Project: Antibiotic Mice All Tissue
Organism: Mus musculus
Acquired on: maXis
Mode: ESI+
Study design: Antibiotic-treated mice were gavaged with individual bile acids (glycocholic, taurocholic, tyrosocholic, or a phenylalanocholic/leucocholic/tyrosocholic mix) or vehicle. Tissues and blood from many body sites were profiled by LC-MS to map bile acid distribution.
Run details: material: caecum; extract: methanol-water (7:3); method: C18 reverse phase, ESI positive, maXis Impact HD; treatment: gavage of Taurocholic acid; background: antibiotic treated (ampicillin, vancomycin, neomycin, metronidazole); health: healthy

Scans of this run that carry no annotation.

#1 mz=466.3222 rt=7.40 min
peak	ProductMz	RelativeIntensity
1	84.0794	5
2	155.0068	8
3	294.3096	100
4	295.3130	23
5	312.3201	19
6	313.3260	6

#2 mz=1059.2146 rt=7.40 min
peak	ProductMz	RelativeIntensity
1	467.3100	9
2	524.3642	100
3	525.3698	26
4	546.3472	40
5	547.3545	5
6	622.0187	7
7	1047.7102	16
8	1048.7388	13

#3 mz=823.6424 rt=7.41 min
peak	ProductMz	RelativeIntensity
1	104.1058	16
2	184.0699	35
3	506.3578	5
4	524.3640	100
5	525.3644	32
6	526.3624	4

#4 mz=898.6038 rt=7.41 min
peak	ProductMz	RelativeIntensity
1	104.1070	26
2	487.2750	19
3	488.2802	5
4	524.3765	4
5	546.2718	6
6	546.3461	100
7	547.3508	56
8	548.3648	7

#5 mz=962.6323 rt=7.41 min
peak	ProductMz	RelativeIntensity
1	104.1057	16
2	184.0695	20
3	496.3303	5
4	524.3644	100
5	525.3724	29
6	546.3447	6

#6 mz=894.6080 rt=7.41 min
peak	ProductMz	RelativeIntensity
1	104.1058	34
2	372.3026	9
3	466.3237	5
4	468.3300	4
5	487.2755	35
6	525.3575	4
7	546.2559	5
8	546.3459	100
9	547.3485	27

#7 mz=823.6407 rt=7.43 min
peak	ProductMz	RelativeIntensity
1	104.1064	37
2	105.1104	7
3	184.0700	54
4	185.0723	5
5	506.3528	11
6	524.3647	100
7	525.3691	23
8	526.3641	5

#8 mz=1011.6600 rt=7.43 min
peak	ProductMz	RelativeIntensity
1	104.1083	15
2	184.0702	4
3	466.3226	4
4	487.2738	9
5	488.2787	4
6	524.3093	6
7	524.3656	26
8	525.3666	8
9	546.3472	100
10	547.3566	24
11	548.3524	21

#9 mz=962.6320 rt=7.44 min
peak	ProductMz	RelativeIntensity
1	104.1078	6
2	184.0708	28
3	466.3181	4
4	496.3297	6
5	506.3606	6
6	524.3608	100
7	525.3612	38
8	548.3323	4
9	868.8878	4

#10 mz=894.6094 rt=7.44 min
peak	ProductMz	RelativeIntensity
1	104.1050	12
2	185.1580	4
3	334.1373	4
4	487.2721	17
5	524.3654	7
6	546.3442	100
7	547.3496	25

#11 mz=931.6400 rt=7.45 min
peak	ProductMz	RelativeIntensity
1	184.0715	4
2	294.3057	5
3	300.2901	4
4	312.3205	11
5	423.2858	6
6	448.3165	7
7	462.2798	4
8	466.3252	100
9	467.3243	24
10	468.3299	6
11	546.3404	4
12	547.3569	6

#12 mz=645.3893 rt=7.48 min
peak	ProductMz	RelativeIntensity
1	138.0882	5
2	149.0925	4
3	152.1455	4
4	165.0873	17
5	166.0890	7
6	187.0756	6
7	198.9885	6
8	199.0227	14
9	262.1527	4
10	469.3591	100
11	470.2807	6
12	470.3566	32
13	471.3720	5
14	645.3810	14

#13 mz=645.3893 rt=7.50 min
peak	ProductMz	RelativeIntensity
1	165.0881	12
2	166.0918	11
3	199.0189	15
4	469.3576	100
5	470.3150	5
6	470.3619	27
7	627.3817	6
8	645.3931	14

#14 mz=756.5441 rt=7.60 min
peak	ProductMz	RelativeIntensity
1	86.0984	11
2	101.0684	6
3	184.0351	11
4	184.0709	100
5	185.0743	17
6	186.0685	5
7	186.1285	5
8	278.1269	5
9	375.2406	5
10	442.1974	5
11	445.1186	5
12	461.2643	5
13	476.3677	5

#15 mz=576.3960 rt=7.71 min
peak	ProductMz	RelativeIntensity
1	104.1053	15
2	184.0711	100
3	393.3328	4
4	576.3882	10

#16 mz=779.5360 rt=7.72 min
peak	ProductMz	RelativeIntensity
1	184.0704	33
2	401.2599	100
3	402.2624	30
4	403.2686	4

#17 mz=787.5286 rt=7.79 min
peak	ProductMz	RelativeIntensity
1	112.9978	23
2	169.0247	100
3	170.0276	8
4	184.0704	59
5	185.0788	14
6	187.0376	15
7	287.2352	6
8	297.2701	10
9	359.1601	12
10	360.1642	6
11	361.2661	6
12	401.2601	9
13	409.2591	13
14	431.2582	7

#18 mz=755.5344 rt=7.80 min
peak	ProductMz	RelativeIntensity
1	184.0708	5
2	377.2608	30
3	378.2651	8
4	401.2600	100
5	402.2634	30
6	403.2639	4

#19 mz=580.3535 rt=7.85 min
peak	ProductMz	RelativeIntensity
1	81.0662	8
2	97.0993	9
3	98.9831	18
4	109.0993	20
5	147.0773	9
6	149.1290	11
7	155.0064	28
8	173.0182	26
9	242.0446	8
10	321.3095	9
11	395.3496	100
12	396.3568	24
13	397.3502	13
14	408.3488	9

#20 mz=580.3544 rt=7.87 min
peak	ProductMz	RelativeIntensity
1	98.9850	13
2	106.0491	10
3	109.1027	6
4	149.1307	8
5	155.0102	19
6	175.0671	8
7	184.0726	6
8	303.2954	6
9	321.3102	8
10	322.3199	6
11	395.3453	100
12	396.3461	31
13	397.3452	6
14	408.3334	9

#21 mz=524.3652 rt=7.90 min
peak	ProductMz	RelativeIntensity
1	86.0940	6
2	104.1068	39
3	124.9979	6
4	155.0105	4
5	173.0165	4
6	184.0697	100
7	341.3001	20
8	355.2774	4
9	524.3596	4

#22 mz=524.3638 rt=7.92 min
peak	ProductMz	RelativeIntensity
1	104.1061	16
2	184.0706	100
3	185.0754	8
4	341.2990	20

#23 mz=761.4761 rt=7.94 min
peak	ProductMz	RelativeIntensity
1	120.0809	4
2	147.9992	5
3	184.0723	26
4	186.0782	6
5	209.0984	5
6	259.1401	6
7	368.2500	5
8	377.2627	5
9	378.2660	6
10	447.3322	5
11	664.4368	6
12	743.4603	5
13	757.5379	5
14	761.4736	100

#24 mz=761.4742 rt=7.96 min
peak	ProductMz	RelativeIntensity
1	120.0828	2
2	175.1079	2
3	184.0703	11
4	185.0787	2
5	377.2730	2
6	425.2657	2
7	455.2628	2
8	475.1741	2
9	509.2751	2
10	664.3424	3
11	664.4196	6
12	665.4269	5
13	717.4489	2
14	761.4735	100

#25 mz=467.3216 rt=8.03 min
peak	ProductMz	RelativeIntensity
1	105.0718	6
2	113.0035	7
3	130.0590	5
4	144.0744	11
5	146.0598	31
6	153.0491	5
7	159.0899	33
8	188.0676	100
9	189.0758	13
10	190.0778	6
11	203.0909	5
12	205.0956	7
13	245.2273	6
14	294.3123	12

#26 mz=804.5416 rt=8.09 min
peak	ProductMz	RelativeIntensity
1	146.9796	8
2	184.0701	100
3	194.9329	4
4	363.1627	4
5	403.2753	23
6	427.2780	64
7	428.2781	19
8	621.4811	19
9	622.4861	8
10	745.4839	12
11	746.4767	6
12	747.4830	4
13	804.5370	14

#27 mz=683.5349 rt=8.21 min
peak	ProductMz	RelativeIntensity
1	120.0798	5
2	156.0845	4
3	284.2781	6
4	325.2595	8
5	327.1968	8
6	329.2221	5
7	339.1288	5
8	344.8468	5
9	353.2617	87
10	354.2699	17
11	379.2776	100
12	380.2801	27
13	381.2791	5
14	681.3347	5

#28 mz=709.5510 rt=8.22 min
peak	ProductMz	RelativeIntensity
1	184.0715	100
2	185.0738	11
3	186.0774	5
4	353.2647	39
5	354.2646	10
6	379.2797	28
7	380.2826	5

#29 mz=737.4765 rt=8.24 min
peak	ProductMz	RelativeIntensity
1	132.1010	2
2	184.0695	11
3	185.0695	3
4	306.2729	2
5	379.2730	14
6	380.2747	5
7	403.2733	6
8	404.2844	5
9	622.4059	2
10	640.4255	5
11	641.4232	3
12	693.4447	3
13	694.4458	2
14	737.4719	100

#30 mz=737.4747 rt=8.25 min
peak	ProductMz	RelativeIntensity
1	184.0685	13
2	185.0789	3
3	306.2731	2
4	379.2837	7
5	380.2839	3
6	403.2756	5
7	404.2903	3
8	493.3533	2
9	622.4205	2
10	640.4218	8
11	641.4212	4
12	693.4437	3
13	694.4451	2
14	737.4761	100

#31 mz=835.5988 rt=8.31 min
peak	ProductMz	RelativeIntensity
1	184.0696	14
2	429.2930	100
3	430.2984	29
4	431.2961	5

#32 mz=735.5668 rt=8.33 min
peak	ProductMz	RelativeIntensity
1	184.0717	85
2	185.0742	5
3	379.2787	100
4	380.2829	21

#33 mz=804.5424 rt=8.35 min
peak	ProductMz	RelativeIntensity
1	86.0974	15
2	146.9800	66
3	184.0712	100
4	313.2692	7
5	489.2291	8
6	599.4995	13
7	600.5080	8
8	621.4782	82
9	622.4737	35
10	623.4846	16
11	745.4767	50
12	746.4710	28
13	747.4774	8
14	804.5422	87

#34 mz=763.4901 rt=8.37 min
peak	ProductMz	RelativeIntensity
1	118.9644	4
2	143.1034	4
3	146.9801	4
4	184.0717	57
5	185.0741	5
6	221.1379	4
7	405.2933	11
8	406.2927	5
9	413.2569	5
10	457.2337	4
11	619.5246	4
12	620.4439	4
13	624.3098	4
14	763.4933	100

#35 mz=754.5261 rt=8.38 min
peak	ProductMz	RelativeIntensity
1	86.0909	12
2	96.0885	7
3	146.9794	16
4	155.0882	5
5	184.0712	100
6	185.0724	5
7	191.0456	5
8	304.1768	5
9	571.4564	12
10	611.5423	6
11	612.5355	7
12	695.4847	5
13	696.4238	5
14	754.5314	5

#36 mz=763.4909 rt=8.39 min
peak	ProductMz	RelativeIntensity
1	87.0474	6
2	181.0306	5
3	184.0693	78
4	232.1394	6
5	242.1480	6
6	313.2666	8
7	319.2515	5
8	379.2713	6
9	405.2881	9
10	457.2212	5
11	666.4376	13
12	667.4448	6
13	719.4886	6
14	763.4901	100

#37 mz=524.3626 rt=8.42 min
peak	ProductMz	RelativeIntensity
1	98.9807	7
2	104.1092	12
3	124.9989	6
4	133.0905	5
5	166.0502	6
6	167.9618	4
7	184.0712	100
8	185.0743	9
9	222.8848	4
10	235.0837	5
11	258.1029	4
12	308.2862	4
13	341.2976	14
14	383.3377	5

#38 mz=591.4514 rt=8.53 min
peak	ProductMz	RelativeIntensity
1	111.1210	4
2	133.0979	8
3	135.0847	3
4	145.1116	4
5	184.0713	9
6	203.0005	7
7	293.1700	4
8	293.2056	21
9	294.2082	5
10	321.2113	9
11	321.2393	31
12	322.2378	5
13	416.3859	4
14	591.4510	100

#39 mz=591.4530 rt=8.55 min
peak	ProductMz	RelativeIntensity
1	104.1266	6
2	105.0735	5
3	109.1028	5
4	184.0753	8
5	254.2267	4
6	293.1619	10
7	293.2069	54
8	293.2462	4
9	294.2025	9
10	321.2371	34
11	322.2372	9
12	322.2607	6
13	461.2076	4
14	591.4518	100

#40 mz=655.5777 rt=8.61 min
peak	ProductMz	RelativeIntensity
1	337.2641	13
2	339.2813	100
3	340.2824	21

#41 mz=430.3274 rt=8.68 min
peak	ProductMz	RelativeIntensity
1	103.0496	4
2	120.0792	100
3	121.0831	14
4	149.0546	10
5	166.0523	4
6	166.0807	19

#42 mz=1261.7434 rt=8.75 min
peak	ProductMz	RelativeIntensity
1	186.0716	6
2	187.0832	5
3	204.0840	17
4	366.1309	100
5	366.1741	19
6	367.1379	15

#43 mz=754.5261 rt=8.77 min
peak	ProductMz	RelativeIntensity
1	86.0976	5
2	146.9800	29
3	184.0706	100
4	549.4792	6
5	571.4597	12
6	695.4603	5
7	754.5254	6

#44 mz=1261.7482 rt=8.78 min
peak	ProductMz	RelativeIntensity
1	186.0743	5
2	204.0837	23
3	366.1353	100
4	367.1397	19

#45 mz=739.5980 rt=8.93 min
peak	ProductMz	RelativeIntensity
1	184.0702	12
2	185.0701	5
3	306.2729	5
4	381.2868	100
5	382.2768	14
6	383.3016	4
7	601.5225	6

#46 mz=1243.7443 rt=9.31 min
peak	ProductMz	RelativeIntensity
1	144.0633	6
2	168.0632	8
3	184.0717	7
4	186.0708	8
5	187.0731	5
6	204.0828	14
7	366.1329	100
8	367.1376	14

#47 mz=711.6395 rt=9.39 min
peak	ProductMz	RelativeIntensity
1	175.1329	4
2	184.0694	13
3	264.2608	5
4	367.3130	100
5	368.3165	29

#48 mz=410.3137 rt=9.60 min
peak	ProductMz	RelativeIntensity
1	95.0845	14
2	105.0686	9
3	109.0998	9
4	121.0613	10
5	121.1008	13
6	123.0780	13
7	136.1239	9
8	151.0730	100
9	163.1101	9
10	165.0888	17
11	189.0891	29
12	191.1038	19
13	192.1065	10
14	205.1137	8

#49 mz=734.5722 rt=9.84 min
peak	ProductMz	RelativeIntensity
1	184.0721	40
2	264.2646	28
3	265.2495	10
4	272.2522	8
5	282.2795	92
6	283.2794	18
7	300.2892	30
8	318.2961	7
9	536.5085	23
10	554.5214	100
11	555.5211	37
12	556.5193	7
13	572.5316	32
14	573.5365	13

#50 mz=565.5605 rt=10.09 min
peak	ProductMz	RelativeIntensity
1	235.1516	8
2	264.2609	31
3	265.2623	7
4	281.2906	11
5	282.2739	100
6	283.2807	14
7	284.2801	7
8	299.3008	10
9	309.2851	7
10	309.3177	16
11	310.3038	87
12	311.3088	32
13	327.3031	11
14	327.3358	14

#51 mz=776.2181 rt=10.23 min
peak	ProductMz	RelativeIntensity
1	223.0580	57
2	225.0387	12
3	297.0758	23
4	299.0587	41
5	301.0571	19
6	355.0636	100
7	356.0623	43
8	357.0614	18
9	359.0168	34
10	360.0215	12
11	371.0922	30
12	373.0872	15
13	429.0841	22
14	430.0830	12

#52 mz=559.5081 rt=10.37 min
peak	ProductMz	RelativeIntensity
1	95.0876	7
2	123.0570	6
3	135.1165	6
4	215.9686	7
5	227.0360	5
6	250.2443	10
7	256.2688	6
8	262.2478	100
9	263.2426	13
10	280.2493	13
11	281.2518	6
12	301.2103	6
13	392.2286	7
14	559.5098	43

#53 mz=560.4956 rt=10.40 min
peak	ProductMz	RelativeIntensity
1	86.0637	4
2	147.1184	5
3	191.1459	4
4	218.1969	4
5	218.9179	5
6	250.2504	7
7	251.2601	4
8	262.2481	100
9	263.2511	24
10	280.2547	12
11	281.2299	4
12	560.5038	17

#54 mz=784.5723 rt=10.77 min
peak	ProductMz	RelativeIntensity
1	95.0890	7
2	104.0960	7
3	146.9771	22
4	184.0671	100
5	186.0553	7
6	191.0587	7
7	210.9782	7
8	325.1218	7
9	598.4938	9
10	613.4756	7
11	721.4697	8
12	722.4715	7
13	780.5350	7
14	784.5824	44

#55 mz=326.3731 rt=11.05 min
peak	ProductMz	RelativeIntensity
1	184.1991	5
2	186.1860	6
3	186.2169	76
4	187.2230	18
5	326.3723	100

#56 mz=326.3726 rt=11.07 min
peak	ProductMz	RelativeIntensity
1	184.2009	13
2	186.2175	100
3	187.2207	15
4	326.3721	89

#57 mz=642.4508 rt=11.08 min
peak	ProductMz	RelativeIntensity
1	138.9075	9
2	140.0646	6
3	296.0690	7
4	402.2124	5
5	584.4479	12
6	584.4960	100
7	585.5000	56
8	586.5177	5
9	588.5332	6
10	605.4285	7
11	605.4557	7

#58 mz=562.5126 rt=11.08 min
peak	ProductMz	RelativeIntensity
1	252.2655	7
2	264.2034	7
3	264.2640	100
4	265.2684	20
5	282.2424	4
6	282.2723	11

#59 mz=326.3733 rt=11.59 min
peak	ProductMz	RelativeIntensity
1	184.2033	13
2	186.1709	4
3	186.2184	87
4	187.2181	29
5	188.2263	4
6	326.3736	100

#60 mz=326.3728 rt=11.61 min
peak	ProductMz	RelativeIntensity
1	184.1580	5
2	184.1830	8
3	184.2135	6
4	186.0979	11
5	186.1976	31
6	186.2262	100
7	187.1562	6
8	187.2064	8
9	187.2282	14
